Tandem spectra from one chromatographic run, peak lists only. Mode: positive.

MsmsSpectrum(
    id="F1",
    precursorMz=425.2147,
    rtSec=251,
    mz=np.array([425.215, 423.238, 211.096, 246.140, 182.066, 414.740, 263.109, 199.132, 179.105, 207.148, 392.281, 407.245, 311.148, 344.689, 95.074, 149.099, 253.108, 287.162, 211.139, 245.136, 407.283, 135.076, 159.126, 215.147, 99.047, 130.096, 167.105, 259.134]),
    i=np.array([100, 13, 5, 5, 4, 4, 4, 4, 3, 3, 3, 3, 3, 3, 3, 3, 3, 3, 3, 3, 3, 3, 3, 3, 3, 3, 3, 3])
)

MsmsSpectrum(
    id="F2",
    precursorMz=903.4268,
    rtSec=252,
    mz=np.array([471.191, 472.192, 227.059, 903.434, 301.095, 283.086, 245.067, 209.044, 263.080, 901.555, 319.107, 473.202, 302.094, 453.174, 475.179, 455.227, 227.122, 389.228, 267.083, 901.475, 474.196, 228.063, 899.508, 457.223, 190.108, 477.207, 456.226, 241.071]),
    i=np.array([100, 27, 16, 12, 10, 9, 8, 5, 5, 3, 3, 3, 2, 2, 2, 2, 2, 2, 1, 1, 1, 1, 1, 1, 1, 1, 1, 1])
)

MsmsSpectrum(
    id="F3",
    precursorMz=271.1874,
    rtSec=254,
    mz=np.array([271.188, 95.086, 97.097, 113.096, 247.134, 100.074, 269.088, 95.049, 215.053, 217.194, 209.158, 133.104, 150.101, 151.112, 185.117, 193.188, 155.105, 187.027, 217.073, 155.001, 211.069, 225.141]),
    i=np.array([100, 10, 8, 8, 7, 6, 6, 5, 5, 5, 5, 5, 5, 4, 4, 4, 4, 4, 4, 4, 4, 4])
)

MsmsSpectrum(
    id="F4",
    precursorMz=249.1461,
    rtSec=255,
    mz=np.array([249.146, 115.113, 142.049, 149.098, 184.075, 151.096, 213.114, 199.059, 203.143, 206.118, 245.067, 141.123, 211.060, 91.053, 163.077, 202.092, 230.121, 247.126, 122.104, 176.050, 143.105, 220.112, 240.126, 95.085, 105.070, 213.044, 247.204]),
    i=np.array([100, 8, 5, 5, 4, 4, 4, 4, 4, 4, 4, 3, 3, 3, 3, 3, 3, 3, 3, 3, 3, 3, 3, 2, 2, 2, 2])
)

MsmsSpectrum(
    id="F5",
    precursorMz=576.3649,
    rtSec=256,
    mz=np.array([573.325, 117.094, 387.243, 195.111, 433.217, 89.058, 155.104, 141.092, 573.269, 401.215, 195.010, 195.034, 268.144, 109.066, 319.189, 244.118, 259.157, 287.145, 541.361, 574.303, 177.105, 521.267, 307.180, 485.298, 115.078, 451.277, 399.205, 375.191]),
    i=np.array([100, 59, 59, 56, 54, 53, 49, 48, 47, 46, 45, 44, 42, 41, 41, 40, 40, 40, 40, 40, 38, 37, 36, 36, 36, 36, 35, 34])
)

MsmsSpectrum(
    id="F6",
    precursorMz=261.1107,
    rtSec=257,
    mz=np.array([261.111, 109.067, 129.023, 192.090, 113.096, 125.098, 133.050, 219.017, 242.140, 225.146, 242.101, 95.050, 238.118, 139.113, 230.120, 231.907, 242.189, 251.051, 106.997, 199.145, 241.164, 249.104, 239.097, 124.988, 130.967, 187.979, 154.998, 224.170]),
    i=np.array([100, 13, 8, 7, 7, 7, 7, 6, 6, 6, 6, 5, 5, 5, 5, 5, 5, 5, 5, 5, 5, 5, 4, 4, 4, 4, 4, 4])
)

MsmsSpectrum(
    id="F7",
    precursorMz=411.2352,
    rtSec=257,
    mz=np.array([411.236, 409.223, 409.256, 345.150, 153.091, 145.106, 151.076, 93.065, 137.097, 263.181, 315.127, 121.068, 316.205, 275.154, 383.129, 173.131, 345.216, 164.062, 254.146, 127.004, 235.056, 248.149, 297.179, 394.236, 259.174, 270.161, 347.122, 375.224]),
    i=np.array([100, 16, 15, 13, 13, 12, 11, 10, 10, 9, 8, 8, 8, 8, 8, 7, 7, 7, 7, 7, 7, 7, 7, 7, 7, 7, 7, 6])
)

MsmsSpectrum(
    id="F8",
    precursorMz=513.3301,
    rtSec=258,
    mz=np.array([240.233, 511.252, 513.329, 241.234, 510.295, 191.133, 177.110, 87.046, 461.286, 211.064, 479.275, 493.265, 223.172, 402.674, 441.178, 166.086, 180.104, 125.095, 436.000, 289.141, 274.098, 510.971, 163.122, 323.181, 477.326, 496.279, 179.062, 261.098]),
    i=np.array([100, 73, 73, 16, 10, 10, 8, 8, 7, 7, 7, 7, 7, 7, 7, 6, 6, 6, 6, 6, 5, 5, 5, 5, 5, 5, 5, 5])
)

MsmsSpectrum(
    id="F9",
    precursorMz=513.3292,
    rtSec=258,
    mz=np.array([513.330, 240.232, 511.252, 274.103, 241.239, 89.054, 359.326, 102.091, 467.268, 123.082, 209.120, 87.045, 506.258, 270.120, 151.081, 363.170, 499.292, 511.332, 418.235, 242.239, 341.247, 343.221, 469.256, 479.286, 127.107, 241.156, 510.318, 276.147]),
    i=np.array([100, 92, 38, 17, 10, 8, 7, 6, 6, 5, 5, 5, 5, 5, 5, 5, 5, 5, 4, 4, 4, 4, 4, 4, 4, 4, 4, 4])
)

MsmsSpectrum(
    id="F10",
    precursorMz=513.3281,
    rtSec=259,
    mz=np.array([240.232, 513.324, 241.235, 511.267, 99.045, 155.106, 274.112, 510.275, 167.106, 151.080, 251.170, 342.171, 225.118, 89.060, 351.207, 477.316, 133.086, 235.164, 251.089, 285.152, 325.139, 493.302, 123.082, 151.053, 249.151, 153.121, 201.135, 247.091]),
    i=np.array([100, 78, 22, 21, 14, 10, 10, 10, 9, 8, 8, 8, 7, 7, 7, 7, 7, 7, 7, 6, 6, 6, 6, 6, 6, 5, 5, 5])
)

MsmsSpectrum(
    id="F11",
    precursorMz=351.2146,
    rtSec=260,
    mz=np.array([351.211, 349.195, 349.235, 333.200, 233.159, 335.085, 160.057, 121.101, 349.706, 91.057, 148.015, 166.042, 202.103, 291.151, 111.081, 186.050, 197.131, 167.941, 189.087, 261.155, 295.118, 209.031, 231.151, 171.136, 180.117, 277.194, 331.188, 83.083]),
    i=np.array([100, 9, 8, 6, 6, 6, 5, 4, 4, 4, 4, 4, 4, 4, 4, 4, 4, 4, 4, 4, 4, 3, 3, 3, 3, 3, 3, 3])
)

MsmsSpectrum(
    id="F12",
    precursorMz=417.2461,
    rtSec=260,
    mz=np.array([417.244, 97.100, 381.259, 415.207, 399.237, 83.087, 227.127, 376.177, 415.175, 233.120, 302.179, 178.030, 231.086, 243.057, 205.122, 245.134, 337.193, 359.221, 383.651, 150.097, 201.022, 201.090, 345.098, 378.215, 347.230, 103.040, 174.075, 202.111]),
    i=np.array([100, 11, 10, 10, 10, 8, 8, 8, 8, 7, 7, 6, 6, 6, 6, 6, 6, 6, 6, 6, 6, 6, 6, 6, 5, 5, 5, 5])
)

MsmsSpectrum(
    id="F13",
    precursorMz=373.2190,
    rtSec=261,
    mz=np.array([373.217, 371.181, 371.241, 313.096, 263.113, 238.133, 202.109, 166.128, 340.002, 79.056, 155.002, 316.999, 353.225, 355.236, 161.063, 354.164, 354.238, 109.107, 158.058, 168.133, 293.182, 319.669, 89.058, 329.996, 198.144, 288.981, 202.136, 361.018]),
    i=np.array([100, 24, 21, 13, 12, 12, 11, 10, 10, 10, 10, 10, 10, 10, 10, 10, 10, 9, 9, 9, 9, 9, 8, 8, 8, 8, 8, 8])
)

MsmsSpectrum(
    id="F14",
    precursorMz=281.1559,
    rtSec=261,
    mz=np.array([211.075, 281.154, 197.096, 197.055, 225.089, 200.082, 99.076, 213.089, 263.141, 196.082, 239.107, 145.065, 133.084, 178.076, 219.078, 163.150, 207.081, 155.112, 133.066, 147.086, 165.123, 93.072, 177.091, 227.184, 127.110, 236.116, 263.108, 141.089]),
    i=np.array([100, 73, 28, 27, 25, 19, 16, 15, 15, 15, 15, 14, 14, 14, 14, 13, 13, 13, 12, 12, 11, 11, 11, 10, 10, 10, 10, 9])
)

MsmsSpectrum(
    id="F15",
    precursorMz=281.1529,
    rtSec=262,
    mz=np.array([281.154, 211.075, 225.094, 197.063, 207.079, 212.082, 213.092, 183.077, 199.073, 193.079, 239.106, 263.136, 165.078, 105.071, 261.129, 179.082, 210.060, 279.200, 198.056, 181.061, 131.050, 272.146, 199.121, 244.110, 93.073, 255.028, 226.093, 243.099]),
    i=np.array([100, 38, 23, 22, 12, 12, 12, 11, 11, 8, 7, 7, 7, 6, 6, 6, 6, 6, 5, 5, 4, 4, 4, 4, 4, 4, 4, 4])
)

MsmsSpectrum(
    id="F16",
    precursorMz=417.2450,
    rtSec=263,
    mz=np.array([417.247, 245.139, 415.200, 359.202, 229.149, 177.122, 399.236, 415.288, 240.236, 251.156, 340.159, 175.005, 203.064, 266.160, 123.117, 159.082, 159.114, 401.253, 397.183, 361.234, 398.671, 111.080, 125.096, 173.012, 211.104, 223.074, 309.172, 117.090]),
    i=np.array([100, 10, 10, 7, 7, 6, 6, 6, 5, 5, 5, 5, 5, 5, 5, 5, 4, 4, 4, 4, 4, 4, 4, 4, 4, 4, 4, 4])
)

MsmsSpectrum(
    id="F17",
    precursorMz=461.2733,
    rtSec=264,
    mz=np.array([461.271, 459.274, 144.080, 283.154, 386.221, 233.134, 271.144, 459.239, 438.096, 345.150, 103.031, 165.078, 163.118, 459.148, 93.068, 323.144, 397.755, 151.076, 267.195, 323.331, 369.186, 427.234, 171.138, 305.138, 338.114, 267.092, 314.143, 433.254]),
    i=np.array([100, 6, 5, 5, 4, 4, 4, 4, 3, 3, 3, 3, 3, 3, 3, 3, 3, 2, 2, 2, 2, 2, 2, 2, 2, 2, 2, 2])
)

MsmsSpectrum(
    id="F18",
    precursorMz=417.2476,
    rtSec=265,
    mz=np.array([417.246, 240.230, 245.140, 227.127, 399.234, 229.140, 246.147, 218.115, 273.150, 415.226, 211.127, 233.112, 109.101, 230.142, 397.327, 163.111, 283.124, 133.099, 207.143, 282.121, 263.137, 213.112, 383.184, 184.074, 97.102, 237.112, 412.686, 123.037]),
    i=np.array([100, 6, 6, 5, 5, 5, 3, 3, 3, 3, 3, 3, 3, 3, 3, 3, 3, 2, 2, 2, 2, 2, 2, 2, 2, 2, 2, 2])
)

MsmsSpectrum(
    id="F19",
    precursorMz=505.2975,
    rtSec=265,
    mz=np.array([505.297, 503.297, 503.261, 133.087, 503.338, 419.190, 351.185, 227.128, 158.091, 327.212, 429.265, 101.099, 335.938, 301.142, 137.057, 251.114, 331.082, 466.293, 151.093, 173.113, 221.131, 249.117, 259.165, 307.150, 317.132, 268.137, 295.198, 432.233]),
    i=np.array([100, 12, 11, 6, 5, 4, 4, 3, 3, 3, 3, 3, 2, 2, 2, 2, 2, 2, 2, 2, 2, 2, 2, 2, 2, 2, 2, 2])
)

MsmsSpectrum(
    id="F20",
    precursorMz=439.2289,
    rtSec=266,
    mz=np.array([439.231, 171.138, 437.243, 251.116, 163.112, 436.276, 139.073, 149.095, 209.123, 302.169, 421.874, 175.115, 168.082, 208.765, 172.142, 223.931, 345.187, 127.079, 247.149, 293.081, 350.151, 352.135, 357.158, 395.688, 161.057, 173.141, 245.144, 132.995]),
    i=np.array([100, 46, 14, 6, 6, 5, 5, 4, 4, 4, 4, 4, 4, 4, 3, 3, 3, 3, 3, 3, 3, 3, 3, 3, 3, 3, 3, 3])
)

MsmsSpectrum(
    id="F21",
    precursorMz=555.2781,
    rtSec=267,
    mz=np.array([555.276, 552.327, 553.329, 133.083, 125.098, 177.112, 207.138, 89.061, 184.070, 187.094, 553.278, 191.134, 401.227, 537.292, 211.087, 97.108, 205.144, 221.131, 553.688, 124.083, 285.070, 147.121, 155.104, 239.126, 317.044, 395.172, 102.100, 283.168]),
    i=np.array([100, 12, 12, 12, 11, 11, 9, 9, 9, 9, 8, 8, 8, 8, 7, 7, 7, 7, 7, 7, 7, 7, 7, 7, 7, 7, 6, 6])
)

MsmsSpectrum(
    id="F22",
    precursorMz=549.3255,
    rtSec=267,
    mz=np.array([549.323, 547.315, 177.111, 547.825, 206.124, 111.081, 117.092, 333.167, 546.851, 101.060, 335.181, 546.134, 453.980, 312.195, 227.127, 533.314, 307.231, 161.125, 233.789, 287.122, 129.091, 172.092, 383.209, 547.207, 345.176, 293.142, 493.369, 294.146]),
    i=np.array([100, 9, 6, 4, 4, 3, 3, 3, 3, 3, 3, 2, 2, 2, 2, 2, 2, 2, 2, 2, 2, 2, 2, 2, 2, 2, 2, 2])
)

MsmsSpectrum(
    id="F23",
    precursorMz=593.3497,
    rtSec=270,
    mz=np.array([593.348, 591.317, 227.123, 115.073, 573.331, 555.318, 171.102, 133.086, 189.115, 385.226, 89.058, 401.232, 116.067, 245.142, 590.314, 403.212, 97.104, 177.107, 371.222, 417.223, 281.134, 387.180, 577.349, 590.356, 151.074, 323.200, 449.216, 288.117]),
    i=np.array([100, 12, 8, 7, 7, 6, 6, 6, 5, 5, 4, 4, 4, 4, 4, 4, 4, 4, 3, 3, 3, 3, 3, 3, 3, 3, 3, 3])
)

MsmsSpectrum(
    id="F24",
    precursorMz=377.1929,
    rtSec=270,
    mz=np.array([377.190, 375.207, 211.092, 257.136, 299.229, 173.081, 252.177, 159.113, 195.037, 313.667, 341.144, 125.059, 119.084, 201.143, 193.096, 227.052, 127.115, 199.038, 263.169, 197.004, 300.143, 163.111, 255.150, 188.023, 341.189, 375.155, 89.058, 152.075]),
    i=np.array([100, 21, 15, 14, 12, 12, 11, 11, 10, 10, 10, 9, 9, 9, 8, 8, 8, 8, 8, 7, 7, 7, 7, 7, 7, 7, 6, 6])
)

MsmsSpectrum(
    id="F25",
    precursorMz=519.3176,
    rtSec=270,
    mz=np.array([517.311, 373.214, 501.311, 502.311, 125.094, 341.201, 155.106, 189.105, 133.085, 359.206, 359.258, 173.093, 183.113, 253.150, 299.170, 97.045, 102.068, 501.263, 157.084, 171.104, 343.223, 516.624, 227.143, 298.085, 378.224, 191.078, 233.133, 345.188]),
    i=np.array([100, 48, 46, 32, 21, 21, 20, 20, 19, 18, 18, 16, 15, 14, 13, 13, 13, 13, 12, 12, 12, 12, 12, 12, 12, 11, 11, 11])
)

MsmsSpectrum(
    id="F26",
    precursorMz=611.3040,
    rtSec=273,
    mz=np.array([611.301, 609.322, 171.141, 608.341, 609.365, 133.084, 439.197, 191.130, 425.213, 570.258, 351.174, 590.288, 535.287, 155.101, 485.693, 89.063, 177.113, 187.099, 411.169, 409.223, 453.214, 595.380, 609.664, 207.125, 609.247, 237.085, 608.864, 608.039]),
    i=np.array([100, 24, 19, 15, 14, 10, 6, 6, 6, 6, 6, 6, 6, 5, 5, 5, 5, 5, 5, 5, 5, 5, 5, 4, 4, 4, 4, 4])
)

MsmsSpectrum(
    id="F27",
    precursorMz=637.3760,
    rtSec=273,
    mz=np.array([637.378, 635.381, 133.087, 635.430, 634.373, 635.332, 635.299, 232.158, 317.193, 147.121, 583.319, 304.165, 227.124, 353.195, 437.205, 634.332, 89.062, 543.324, 621.377, 289.184, 197.045, 241.150, 203.095, 432.286, 493.280, 212.240, 278.101, 575.347]),
    i=np.array([100, 9, 9, 5, 5, 4, 3, 3, 3, 3, 3, 3, 3, 3, 3, 3, 3, 3, 3, 2, 2, 2, 2, 2, 2, 2, 2, 2])
)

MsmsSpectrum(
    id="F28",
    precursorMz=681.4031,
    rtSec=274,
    mz=np.array([681.403, 679.386, 679.341, 678.393, 584.310, 343.295, 377.208, 678.333, 221.134, 378.168, 461.276, 678.861, 247.223, 311.160, 205.119, 207.061, 401.244, 267.170, 305.171, 349.142, 579.295, 184.076, 401.165, 562.353, 593.319, 679.263, 197.052, 262.106]),
    i=np.array([100, 9, 8, 5, 5, 4, 4, 4, 4, 4, 3, 3, 3, 3, 3, 3, 3, 3, 3, 3, 3, 3, 3, 3, 3, 3, 3, 3])
)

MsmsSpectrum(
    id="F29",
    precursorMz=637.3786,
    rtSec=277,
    mz=np.array([637.377, 635.372, 133.087, 634.356, 177.114, 493.257, 173.113, 80.053, 327.172, 415.226, 327.681, 172.141, 321.192, 115.076, 475.241, 437.218, 89.060, 209.054, 254.137, 617.345, 580.302, 447.258, 617.408, 608.680, 195.083, 616.347, 351.133, 448.256]),
    i=np.array([100, 5, 2, 2, 2, 2, 1, 1, 1, 1, 1, 1, 1, 1, 1, 1, 1, 1, 1, 1, 1, 1, 1, 1, 1, 1, 1, 1])
)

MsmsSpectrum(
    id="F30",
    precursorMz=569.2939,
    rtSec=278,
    mz=np.array([569.296, 567.318, 171.136, 89.061, 387.236, 381.192, 333.207, 133.087, 566.307, 415.219, 520.781, 409.219, 87.045, 423.206, 434.247, 553.300, 396.203, 535.311, 139.111, 251.130, 209.049, 189.037, 355.226, 395.206, 123.080, 227.124, 566.461, 163.117]),
    i=np.array([100, 13, 9, 6, 5, 5, 5, 4, 3, 3, 3, 3, 3, 3, 3, 3, 3, 2, 2, 2, 2, 2, 2, 2, 2, 2, 2, 2])
)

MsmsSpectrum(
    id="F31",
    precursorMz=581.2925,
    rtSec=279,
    mz=np.array([581.292, 579.347, 133.084, 395.206, 578.323, 177.112, 221.136, 463.268, 396.210, 189.134, 89.062, 421.183, 525.284, 209.076, 171.106, 428.268, 363.218, 393.175, 279.154, 376.181, 219.113, 205.113, 275.149, 308.178, 125.096, 377.228, 144.072, 184.122]),
    i=np.array([100, 38, 15, 13, 8, 8, 7, 7, 7, 6, 6, 5, 5, 4, 4, 4, 4, 4, 4, 4, 4, 4, 4, 4, 4, 4, 3, 3])
)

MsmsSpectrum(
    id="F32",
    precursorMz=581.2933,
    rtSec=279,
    mz=np.array([581.294, 579.349, 87.043, 363.212, 578.344, 579.271, 89.059, 133.088, 217.160, 209.080, 463.265, 479.304, 307.190, 395.205, 227.057, 421.184, 265.171, 187.094, 369.235, 257.172, 379.219, 138.099, 175.100, 230.796, 243.155, 437.250, 123.068, 221.141]),
    i=np.array([100, 71, 21, 17, 16, 13, 9, 8, 8, 8, 7, 7, 7, 7, 7, 6, 6, 6, 5, 5, 5, 5, 5, 5, 5, 5, 5, 5])
)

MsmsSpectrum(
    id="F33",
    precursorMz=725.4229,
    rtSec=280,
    mz=np.array([725.430, 723.359, 89.060, 581.312, 211.078, 133.084, 722.391, 722.469, 723.454, 436.078, 614.778, 723.308, 125.103, 158.095, 251.129, 262.080, 479.268, 285.034, 385.239, 439.238, 626.618, 697.928, 144.084, 361.128, 426.125, 590.024, 592.147, 274.285]),
    i=np.array([100, 6, 6, 4, 4, 3, 3, 3, 3, 3, 3, 3, 3, 3, 3, 3, 2, 2, 2, 2, 2, 2, 2, 2, 2, 2, 2, 2])
)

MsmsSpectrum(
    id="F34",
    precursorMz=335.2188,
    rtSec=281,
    mz=np.array([333.205, 333.167, 163.109, 145.095, 221.119, 291.175, 312.666, 315.674, 90.058, 314.134, 317.206, 295.031, 289.134, 305.188, 179.103, 306.104, 225.037, 277.086, 279.242, 289.220, 291.120, 215.072, 156.086, 228.161, 290.167, 93.037, 231.052, 247.020]),
    i=np.array([100, 50, 25, 23, 23, 19, 18, 18, 17, 17, 17, 16, 16, 16, 15, 15, 14, 14, 14, 14, 14, 13, 13, 13, 13, 12, 12, 12])
)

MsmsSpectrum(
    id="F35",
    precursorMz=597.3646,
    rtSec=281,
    mz=np.array([595.345, 595.307, 151.079, 177.112, 594.295, 101.058, 594.367, 423.204, 153.097, 89.057, 539.299, 99.083, 173.118, 435.219, 451.236, 309.201, 125.097, 594.266, 282.171, 147.092, 281.835, 539.976, 169.123, 295.189, 366.195, 563.295, 579.324, 380.248]),
    i=np.array([100, 74, 35, 31, 29, 27, 22, 19, 17, 16, 16, 15, 15, 15, 15, 14, 14, 14, 13, 12, 12, 12, 12, 12, 12, 12, 12, 12])
)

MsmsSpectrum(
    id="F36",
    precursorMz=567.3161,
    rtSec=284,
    mz=np.array([567.313, 565.371, 565.323, 564.340, 133.087, 177.109, 115.074, 407.200, 89.057, 251.159, 564.838, 191.128, 452.254, 521.302, 165.088, 403.192, 556.237, 564.672, 281.150, 364.171, 166.087, 192.069, 219.137, 277.078, 523.262, 247.173, 469.298, 80.049]),
    i=np.array([100, 43, 42, 26, 23, 22, 19, 15, 12, 12, 11, 11, 11, 10, 9, 9, 9, 9, 8, 8, 8, 8, 8, 8, 8, 8, 8, 7])
)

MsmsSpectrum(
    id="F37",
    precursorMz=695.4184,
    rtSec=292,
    mz=np.array([695.418, 692.402, 693.363, 693.333, 693.398, 133.085, 692.073, 349.195, 313.854, 191.125, 309.187, 225.107, 217.123, 479.271, 179.178, 369.235, 199.113, 353.190, 478.182, 350.684, 235.147, 678.408, 692.481, 206.136, 117.090, 165.095, 291.135, 99.043]),
    i=np.array([100, 18, 16, 15, 14, 11, 9, 8, 8, 8, 7, 6, 6, 6, 6, 6, 6, 6, 6, 6, 6, 6, 6, 5, 5, 5, 5, 5])
)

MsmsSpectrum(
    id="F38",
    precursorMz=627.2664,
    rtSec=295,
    mz=np.array([627.270, 624.034, 624.313, 89.059, 133.084, 439.158, 213.112, 625.310, 227.059, 195.104, 623.043, 227.124, 124.081, 177.112, 625.039, 231.054, 623.714, 309.201, 440.171, 102.066, 245.071, 351.960, 453.176, 623.304, 75.042, 191.127, 441.244, 457.178]),
    i=np.array([100, 85, 26, 20, 19, 18, 16, 14, 14, 12, 11, 10, 9, 8, 8, 8, 8, 7, 7, 7, 6, 6, 6, 6, 6, 6, 6, 6])
)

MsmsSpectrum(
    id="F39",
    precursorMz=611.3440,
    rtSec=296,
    mz=np.array([423.200, 609.326, 437.213, 177.114, 133.087, 143.104, 424.201, 227.127, 438.222, 269.135, 608.870, 291.189, 608.320, 597.348, 608.559, 179.104, 251.853, 595.325, 102.066, 277.096, 245.137, 609.036, 189.173, 279.830, 323.211, 194.094, 211.096, 608.691]),
    i=np.array([100, 87, 48, 43, 38, 30, 28, 28, 24, 24, 19, 18, 18, 17, 17, 17, 17, 17, 17, 17, 16, 16, 15, 15, 15, 15, 15, 15])
)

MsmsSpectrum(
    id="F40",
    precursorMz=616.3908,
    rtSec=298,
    mz=np.array([477.987, 540.002, 177.110, 243.939, 351.959, 613.320, 583.311, 393.971, 125.096, 289.942, 413.215, 558.013, 290.930, 265.943, 245.936, 212.918, 227.928, 329.962, 274.934, 387.246, 475.999, 133.088, 102.070, 614.366, 210.917, 287.947, 288.928, 229.921]),
    i=np.array([100, 89, 86, 84, 84, 74, 73, 73, 72, 71, 66, 66, 64, 58, 57, 55, 55, 54, 52, 51, 51, 50, 49, 49, 48, 48, 45, 44])
)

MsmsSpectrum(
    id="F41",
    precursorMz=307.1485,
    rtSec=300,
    mz=np.array([227.059, 245.066, 307.145, 291.192, 209.047, 298.144, 125.093, 97.102, 171.031, 263.079, 236.097, 305.140, 237.102, 81.069, 136.925, 222.108, 245.148, 165.022, 264.085, 273.042, 183.031, 139.115, 217.076, 219.134, 259.087, 135.078, 268.088, 189.119]),
    i=np.array([100, 66, 52, 48, 40, 29, 28, 27, 25, 20, 20, 17, 17, 15, 14, 14, 14, 13, 13, 12, 12, 12, 12, 11, 11, 10, 10, 9])
)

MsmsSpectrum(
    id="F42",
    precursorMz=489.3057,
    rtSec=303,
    mz=np.array([489.302, 487.303, 487.334, 469.332, 127.073, 379.977, 287.166, 99.079, 249.166, 309.185, 185.128, 170.130, 222.145, 301.225, 487.242, 341.216, 283.166, 275.171, 384.773, 475.260, 470.335, 75.044, 382.882, 418.254, 452.329, 487.430, 397.307, 135.094]),
    i=np.array([100, 7, 7, 5, 4, 4, 4, 3, 3, 3, 3, 3, 3, 3, 3, 3, 3, 3, 3, 3, 2, 2, 2, 2, 2, 2, 2, 2])
)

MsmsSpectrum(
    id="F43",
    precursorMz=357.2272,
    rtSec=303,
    mz=np.array([357.224, 83.083, 153.086, 123.082, 187.157, 127.070, 195.101, 291.075, 97.102, 223.022, 281.079, 292.136, 87.042, 162.071, 260.896, 113.092, 225.086, 267.200, 338.277, 343.195, 182.128, 320.189, 98.112, 126.966, 323.263, 147.115, 163.036, 227.061]),
    i=np.array([100, 14, 13, 12, 11, 11, 10, 10, 10, 9, 9, 8, 8, 8, 8, 8, 8, 8, 7, 7, 7, 7, 6, 6, 6, 6, 6, 6])
)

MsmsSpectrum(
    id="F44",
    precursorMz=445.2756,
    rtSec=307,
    mz=np.array([445.277, 443.356, 133.092, 201.148, 443.266, 193.092, 287.276, 300.170, 308.053, 443.226, 148.984, 269.150, 300.055, 246.038, 276.145, 97.977, 207.137, 400.043, 433.699, 136.089, 199.164, 354.198, 368.698, 277.988, 279.194, 311.097, 380.219, 297.208]),
    i=np.array([100, 3, 3, 3, 3, 2, 2, 2, 2, 2, 2, 2, 2, 2, 2, 2, 2, 2, 2, 2, 2, 2, 2, 2, 2, 2, 2, 2])
)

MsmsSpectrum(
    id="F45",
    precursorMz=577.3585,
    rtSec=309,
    mz=np.array([577.355, 245.134, 575.344, 575.311, 146.095, 89.059, 387.218, 221.134, 405.202, 125.094, 177.110, 189.106, 155.097, 87.046, 215.129, 99.076, 101.059, 115.068, 131.108, 563.357, 574.352, 199.170, 331.188, 559.337, 557.387, 157.083, 147.098, 213.112]),
    i=np.array([100, 5, 5, 5, 4, 4, 3, 2, 2, 2, 2, 2, 2, 2, 2, 2, 2, 2, 2, 2, 2, 2, 2, 2, 2, 2, 2, 2])
)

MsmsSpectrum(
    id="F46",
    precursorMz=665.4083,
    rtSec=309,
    mz=np.array([665.408, 663.377, 663.340, 153.099, 663.421, 662.408, 250.161, 177.111, 89.060, 191.119, 155.101, 397.225, 217.120, 133.085, 214.117, 662.723, 115.076, 662.037, 85.065, 210.115, 658.287, 353.216, 97.064, 103.077, 385.233, 87.040, 376.222, 187.123]),
    i=np.array([100, 8, 6, 5, 5, 5, 5, 5, 4, 4, 4, 4, 4, 4, 4, 4, 3, 3, 3, 3, 3, 3, 3, 3, 3, 3, 3, 3])
)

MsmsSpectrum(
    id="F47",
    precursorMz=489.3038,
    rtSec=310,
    mz=np.array([489.304, 244.226, 245.227, 487.283, 487.322, 87.045, 99.081, 313.183, 327.371, 244.194, 244.260, 463.176, 191.152, 165.152, 353.189, 371.089, 433.260, 486.268, 151.121, 201.167, 227.193, 289.137, 247.171, 308.250, 335.187, 407.189, 109.025, 199.169]),
    i=np.array([100, 16, 3, 3, 2, 1, 1, 1, 1, 1, 1, 1, 1, 1, 1, 1, 1, 1, 1, 1, 1, 1, 1, 1, 1, 1, 1, 1])
)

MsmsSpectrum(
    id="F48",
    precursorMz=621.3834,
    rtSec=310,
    mz=np.array([621.381, 540.007, 393.969, 477.987, 331.953, 475.993, 558.022, 455.988, 413.977, 289.943, 287.945, 351.961, 267.939, 246.919, 269.937, 229.921, 349.963, 227.924, 225.929, 228.911, 247.928, 290.928, 245.937, 274.930, 329.957, 311.946, 212.915, 373.963]),
    i=np.array([100, 42, 22, 21, 17, 14, 13, 13, 13, 12, 11, 11, 10, 10, 9, 9, 8, 8, 8, 7, 7, 7, 7, 6, 6, 6, 6, 6])
)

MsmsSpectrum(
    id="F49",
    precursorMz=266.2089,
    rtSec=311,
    mz=np.array([266.211, 253.143, 165.091, 200.121, 207.130, 97.065, 162.098, 164.973, 205.115, 123.080, 238.179, 189.060, 226.116, 259.021, 170.191, 179.105, 249.150, 257.186, 157.014]),
    i=np.array([100, 13, 8, 8, 8, 7, 7, 7, 7, 6, 6, 6, 6, 6, 5, 5, 5, 5, 5])
)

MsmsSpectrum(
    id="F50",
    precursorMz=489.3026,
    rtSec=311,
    mz=np.array([489.303, 244.228, 487.300, 487.329, 227.211, 308.236, 369.159, 325.194, 289.097, 486.253, 203.104, 486.291, 177.115, 246.115, 309.208, 341.222, 360.196, 317.155, 391.225, 245.075, 360.151, 367.096, 221.115, 257.165, 227.058, 228.207, 251.184, 370.201]),
    i=np.array([100, 16, 3, 2, 2, 2, 1, 1, 1, 1, 1, 1, 1, 1, 1, 1, 1, 1, 1, 1, 1, 1, 1, 1, 1, 1, 1, 1])
)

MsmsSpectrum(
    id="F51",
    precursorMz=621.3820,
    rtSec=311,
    mz=np.array([621.382, 540.005, 475.994, 477.989, 393.971, 331.952, 289.942, 455.988, 558.013, 413.978, 351.959, 245.935, 274.931, 290.925, 247.935, 269.938, 267.941, 352.946, 311.948, 225.930, 227.924, 287.948, 133.086, 229.917, 541.011, 373.962, 246.922, 329.957]),
    i=np.array([100, 37, 14, 14, 13, 13, 13, 12, 10, 9, 8, 7, 7, 7, 6, 6, 6, 6, 6, 5, 5, 5, 5, 5, 5, 5, 4, 4])
)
